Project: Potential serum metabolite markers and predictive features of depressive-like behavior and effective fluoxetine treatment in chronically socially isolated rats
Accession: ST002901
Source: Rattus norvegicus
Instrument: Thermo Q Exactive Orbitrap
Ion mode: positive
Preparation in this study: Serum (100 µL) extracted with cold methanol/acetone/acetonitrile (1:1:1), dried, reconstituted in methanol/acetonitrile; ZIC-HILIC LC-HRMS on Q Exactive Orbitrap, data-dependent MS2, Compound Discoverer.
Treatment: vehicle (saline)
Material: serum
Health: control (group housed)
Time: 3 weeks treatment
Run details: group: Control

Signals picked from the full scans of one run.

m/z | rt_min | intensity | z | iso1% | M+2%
83.0741 | 5.79 | 3.4e4 | - | - | -
292.1195 | 5.79 | 3.1e4 | - | - | -
85.0256 | 5.79 | 2.8e4 | - | - | -
391.3393 | 5.79 | 2.6e4 | - | - | -
139.1116 | 5.79 | 2.4e4 | - | - | -
191.0772 | 5.84 | 1.2e6 | - | - | -
338.1655 | 5.84 | 8.1e5 | 1 | 8 | -
132.1018 | 5.84 | 7.3e5 | - | - | -
88.0392 | 5.84 | 6.3e5 | - | - | -
213.0590 | 5.84 | 5.4e5 | - | - | -
414.3569 | 5.84 | 4.5e5 | 1 | 27 | -
350.1201 | 5.84 | 2.3e5 | - | - | -
310.1295 | 5.84 | 2.3e5 | 1 | 23 | -
422.3251 | 5.84 | 2.1e5 | 1 | 29 | -
208.0965 | 5.84 | 1.6e5 | - | - | -
148.0714 | 5.84 | 1.3e5 | - | - | -
412.3412 | 5.84 | 1.3e5 | - | - | -
202.1433 | 5.84 | 1.2e5 | - | - | -
131.0451 | 5.84 | 7.4e4 | - | - | -
337.1619 | 5.84 | 5.6e4 | - | - | -
294.2270 | 5.84 | 2.6e4 | - | - | -
83.0576 | 5.90 | 6.5e5 | - | - | -
118.0861 | 5.90 | 4.8e5 | - | - | -
127.0500 | 5.90 | 2.3e5 | - | - | -
300.2889 | 5.90 | 1.3e5 | - | - | -
384.3103 | 5.90 | 5.2e4 | - | - | -
239.1383 | 5.90 | 5.1e4 | - | - | -
121.0840 | 5.90 | 4.7e4 | - | - | -
196.1329 | 5.90 | 3.3e4 | - | - | -
115.0753 | 5.90 | 1.9e4 | - | - | -
531.3088 | 5.95 | 7.5e5 | 1 | 30 | -
147.0914 | 5.95 | 7.0e5 | 1 | 10 | -
102.1276 | 5.95 | 5.2e5 | 1 | 9 | -
514.2823 | 5.95 | 5.0e5 | 1 | 32 | -
396.3099 | 5.95 | 4.2e5 | 1 | 27 | -
84.0806 | 5.95 | 3.8e5 | - | - | -
181.0790 | 5.95 | 3.6e5 | - | - | -
386.3255 | 5.95 | 3.5e5 | - | - | -
63.2740 | 5.95 | 2.5e5 | - | - | -
394.2942 | 5.95 | 2.0e5 | 1 | 34 | -
